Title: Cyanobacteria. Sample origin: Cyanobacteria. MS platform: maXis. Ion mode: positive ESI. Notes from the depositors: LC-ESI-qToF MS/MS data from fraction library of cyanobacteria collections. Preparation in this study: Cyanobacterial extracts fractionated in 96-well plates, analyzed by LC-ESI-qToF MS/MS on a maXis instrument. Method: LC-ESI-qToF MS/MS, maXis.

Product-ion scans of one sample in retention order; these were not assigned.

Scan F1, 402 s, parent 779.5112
245.107,107;
269.187,112;
309.161,114;
341.194,121;
403.242,128;
443.293,112;
444.275,105;
451.300,110;
777.475,121;
779.508,999

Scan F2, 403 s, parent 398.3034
143.090,71;
159.119,111;
237.076,83;
277.181,68;
282.341,97;
321.942,81;
332.156,66;
395.365,68;
396.309,71;
398.304,999

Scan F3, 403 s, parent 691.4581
158.963,132;
235.143,69;
349.209,105;
388.233,72;
653.325,76;
674.344,74;
688.397,69;
688.450,93;
689.393,103;
691.461,999

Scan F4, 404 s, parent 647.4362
251.148,67;
263.127,58;
298.350,63;
466.524,58;
559.292,54;
575.511,61;
631.402,55;
645.387,117;
645.434,121;
647.433,999

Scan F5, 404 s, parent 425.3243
98.043,40;
113.020,61;
145.048,63;
157.043,45;
211.141,44;
215.139,42;
278.169,42;
407.316,175;
423.285,73;
425.323,999

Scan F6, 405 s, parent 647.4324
143.097,75;
203.149,93;
281.135,80;
299.197,121;
601.429,87;
603.373,82;
631.393,90;
644.423,124;
645.412,78;
647.432,999

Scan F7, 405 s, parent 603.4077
318.228,60;
349.216,93;
399.299,70;
424.793,60;
542.824,60;
570.884,76;
600.875,59;
601.376,150;
601.437,145;
603.405,999

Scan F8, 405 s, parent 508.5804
216.148,115;
261.198,117;
353.169,95;
439.342,103;
443.247,97;
465.269,117;
465.390,97;
505.815,93;
506.661,97;
508.583,999

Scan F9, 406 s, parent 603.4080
264.137,88;
313.269,82;
325.263,86;
326.273,80;
336.293,82;
375.226,100;
599.874,93;
600.395,86;
601.444,210;
603.408,999

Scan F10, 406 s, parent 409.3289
299.196,273;
311.194,63;
347.157,71;
369.243,57;
371.160,88;
375.299,61;
390.097,68;
407.212,60;
407.302,74;
409.329,999

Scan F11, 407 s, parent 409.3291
111.122,83;
137.060,60;
174.129,65;
299.202,125;
319.186,71;
333.165,63;
352.230,72;
391.344,66;
407.307,69;
409.329,999

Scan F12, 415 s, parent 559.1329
177.115,130;
284.948,152;
329.174,165;
362.949,165;
423.288,157;
455.380,165;
463.335,143;
556.351,237;
557.358,135;
559.132,999

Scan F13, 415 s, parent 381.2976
99.060,92;
107.087,109;
147.948,119;
170.116,95;
199.147,95;
242.825,103;
267.192,101;
273.261,101;
275.269,103;
381.299,999

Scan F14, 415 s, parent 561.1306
204.109,44;
294.201,44;
305.181,74;
557.848,52;
558.547,110;
559.131,345;
559.383,735;
559.432,999;
559.516,51;
561.130,112

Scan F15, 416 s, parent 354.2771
163.141,74;
169.198,66;
178.987,83;
199.040,64;
308.305,71;
331.303,93;
335.152,64;
336.294,73;
349.316,64;
354.279,999

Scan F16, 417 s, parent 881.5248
190.132,78;
226.955,111;
309.168,106;
493.274,98;
595.346,93;
677.393,110;
697.364,87;
723.391,82;
779.461,141;
881.523,999

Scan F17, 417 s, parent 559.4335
226.948,34;
303.144,21;
318.387,19;
377.292,21;
477.329,23;
489.357,21;
511.407,21;
557.317,28;
557.360,22;
559.434,999

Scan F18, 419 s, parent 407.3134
192.142,42;
207.102,50;
221.173,136;
236.162,126;
250.178,328;
251.178,38;
266.171,101;
362.294,39;
363.295,35;
407.312,999

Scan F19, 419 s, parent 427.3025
90.989,67;
158.963,116;
180.957,77;
226.949,216;
304.270,72;
369.239,89;
397.093,67;
424.783,109;
425.282,101;
427.302,999

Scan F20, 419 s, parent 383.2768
215.156,101;
275.276,73;
298.328,87;
363.319,69;
367.317,68;
368.329,78;
380.296,88;
381.299,278;
381.462,78;
383.275,999

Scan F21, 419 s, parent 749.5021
175.160,109;
276.091,109;
457.305,115;
466.527,198;
478.347,118;
709.381,411;
710.371,181;
711.377,233;
716.445,165;
749.498,999

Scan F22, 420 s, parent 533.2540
485.191,72;
486.190,66;
487.218,65;
500.220,75;
502.243,91;
515.242,276;
516.243,190;
518.213,65;
531.384,196;
533.255,999

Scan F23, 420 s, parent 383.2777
159.114,83;
177.162,68;
203.186,65;
213.132,66;
213.164,71;
340.867,87;
380.297,162;
381.299,402;
381.757,70;
383.277,999

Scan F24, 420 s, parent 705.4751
158.960,112;
222.196,52;
226.951,98;
294.941,91;
362.929,106;
430.914,122;
431.922,66;
672.489,50;
673.429,48;
705.476,999

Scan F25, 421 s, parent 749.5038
194.084,100;
466.531,121;
494.570,174;
495.565,125;
709.384,470;
710.373,351;
711.375,164;
712.380,130;
746.833,100;
749.499,999

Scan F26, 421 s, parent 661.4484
241.144,69;
301.213,104;
315.195,67;
320.201,85;
403.321,73;
641.276,139;
658.466,79;
659.279,149;
659.452,81;
661.452,999

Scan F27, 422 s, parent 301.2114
134.105,58;
184.890,94;
221.159,82;
236.123,69;
275.262,58;
276.254,90;
299.199,125;
299.316,66;
299.349,107;
301.210,999

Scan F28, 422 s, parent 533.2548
226.949,75;
490.239,92;
500.212,186;
501.222,72;
505.257,122;
515.244,295;
516.249,207;
517.253,68;
531.388,202;
533.256,999

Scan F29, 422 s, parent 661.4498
204.097,62;
259.127,58;
308.290,64;
600.483,62;
628.425,106;
659.293,144;
659.385,75;
659.432,132;
659.489,94;
661.447,999

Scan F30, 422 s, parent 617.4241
146.117,50;
147.120,51;
279.122,49;
301.218,58;
382.263,43;
553.407,52;
613.874,44;
615.447,116;
615.531,48;
617.422,999

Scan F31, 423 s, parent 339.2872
169.102,52;
172.133,50;
200.855,45;
205.063,41;
269.050,48;
301.208,111;
337.098,39;
339.288,999

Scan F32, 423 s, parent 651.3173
339.294,189;
561.283,442;
562.290,181;
589.277,403;
590.283,415;
591.282,179;
647.466,282;
648.475,356;
649.468,409;
651.320,999

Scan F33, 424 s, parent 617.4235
164.116,72;
203.109,65;
301.215,90;
345.213,67;
584.365,170;
584.888,113;
614.392,67;
614.462,99;
615.460,83;
617.421,999

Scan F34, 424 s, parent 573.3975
184.909,58;
226.953,60;
319.158,72;
349.200,55;
437.185,89;
507.161,71;
569.867,57;
570.364,65;
571.404,63;
573.394,999

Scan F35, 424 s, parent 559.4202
301.213,186;
333.227,40;
378.343,43;
425.324,60;
477.328,42;
525.846,59;
526.340,46;
527.829,44;
556.847,87;
559.416,999

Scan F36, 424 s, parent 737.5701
158.967,14;
226.952,16;
241.132,11;
494.567,18;
495.573,15;
522.586,18;
523.604,12;
566.886,12;
735.517,43;
737.569,999

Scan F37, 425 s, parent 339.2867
111.118,75;
293.212,108;
320.928,73;
337.316,81;
339.287,999

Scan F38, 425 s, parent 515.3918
239.096,37;
299.203,35;
302.866,39;
306.870,35;
377.183,35;
446.812,35;
450.923,50;
512.817,38;
513.377,40;
515.393,999

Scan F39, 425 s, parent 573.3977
435.180,94;
437.188,138;
482.788,100;
524.347,146;
540.359,92;
570.380,195;
570.866,98;
571.224,162;
571.333,96;
573.398,999

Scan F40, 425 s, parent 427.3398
143.002,89;
158.967,150;
197.129,81;
226.951,495;
294.939,85;
359.223,87;
385.237,99;
424.333,101;
425.275,93;
427.341,999

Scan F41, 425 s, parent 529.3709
188.103,64;
226.974,69;
232.131,72;
327.232,61;
497.310,64;
515.242,80;
526.832,70;
527.337,58;
527.397,97;
529.368,999

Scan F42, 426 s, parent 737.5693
169.949,51;
226.950,91;
265.137,51;
430.914,54;
443.225,53;
496.571,52;
696.855,54;
716.446,53;
735.507,97;
737.568,999

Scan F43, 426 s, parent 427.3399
134.100,82;
158.963,75;
188.103,69;
226.952,354;
262.899,71;
309.168,91;
323.839,72;
386.297,78;
424.776,85;
427.338,999

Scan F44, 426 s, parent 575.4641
164.920,15;
207.097,26;
301.182,22;
301.207,28;
497.309,15;
540.353,30;
541.343,16;
573.399,88;
573.444,116;
575.464,999

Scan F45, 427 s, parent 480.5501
154.056,65;
208.946,60;
256.293,66;
277.181,57;
337.122,65;
411.307,58;
439.137,61;
477.327,60;
478.525,86;
480.550,999

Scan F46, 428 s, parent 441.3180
121.101,76;
195.122,95;
257.225,71;
306.894,100;
315.224,72;
381.295,72;
382.816,67;
413.113,72;
439.784,77;
441.320,999

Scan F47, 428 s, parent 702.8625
158.963,311;
226.953,671;
321.181,104;
362.927,134;
430.912,999;
498.899,201;
566.879,136;
666.469,108;
684.433,153;
699.520,108

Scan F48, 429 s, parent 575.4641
373.650,33;
415.198,39;
528.872,35;
532.329,34;
540.321,39;
540.851,52;
546.948,35;
572.815,35;
573.447,716;
575.463,999

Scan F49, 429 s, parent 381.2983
109.100,90;
127.107,43;
135.042,43;
238.176,46;
301.223,82;
325.335,47;
365.322,47;
379.292,52;
379.335,54;
381.297,999

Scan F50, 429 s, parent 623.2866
476.225,143;
499.207,125;
503.241,127;
535.276,162;
545.255,415;
546.252,121;
563.250,110;
573.250,215;
574.255,106;
623.287,999

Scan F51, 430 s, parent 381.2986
107.964,29;
109.097,72;
145.946,28;
229.086,33;
282.306,26;
309.268,44;
364.370,27;
376.690,35;
379.289,26;
381.297,999

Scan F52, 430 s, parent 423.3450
226.946,50;
255.067,61;
256.251,58;
288.928,57;
302.924,59;
324.351,55;
353.316,62;
385.230,53;
421.234,61;
423.342,999

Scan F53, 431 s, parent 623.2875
158.965,203;
476.214,187;
504.204,235;
545.252,831;
546.256,205;
573.245,272;
574.244,198;
605.271,187;
606.279,164;
623.286,999

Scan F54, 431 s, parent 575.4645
221.114,76;
289.101,90;
442.868,76;
473.100,78;
513.594,88;
533.319,86;
573.284,76;
573.390,291;
573.443,498;
575.459,999

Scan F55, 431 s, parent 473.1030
116.053,230;
147.056,49;
172.114,272;
173.117,121;
286.031,58;
457.376,44;
464.315,55;
471.102,999;
471.357,199;
473.098,602

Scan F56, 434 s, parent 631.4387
158.962,220;
226.951,395;
362.930,168;
429.292,78;
430.916,337;
498.897,84;
585.454,90;
628.917,97;
629.429,91;
631.441,999

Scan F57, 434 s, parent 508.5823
162.143,51;
226.949,56;
238.244,52;
257.301,52;
259.114,52;
282.324,58;
285.338,49;
373.020,58;
475.834,74;
508.581,999

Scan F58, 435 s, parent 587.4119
200.948,187;
220.145,93;
226.174,107;
448.180,89;
459.334,89;
555.828,91;
556.842,93;
584.641,98;
585.382,149;
587.410,999

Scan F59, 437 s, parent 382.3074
158.966,28;
200.159,25;
226.951,31;
227.175,29;
303.126,22;
317.333,29;
317.865,24;
357.976,28;
374.728,25;
382.308,999

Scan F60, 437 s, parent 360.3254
90.980,80;
105.068,253;
122.096,122;
144.929,62;
158.964,189;
226.952,385;
227.962,64;
320.291,87;
358.152,101;
360.326,999
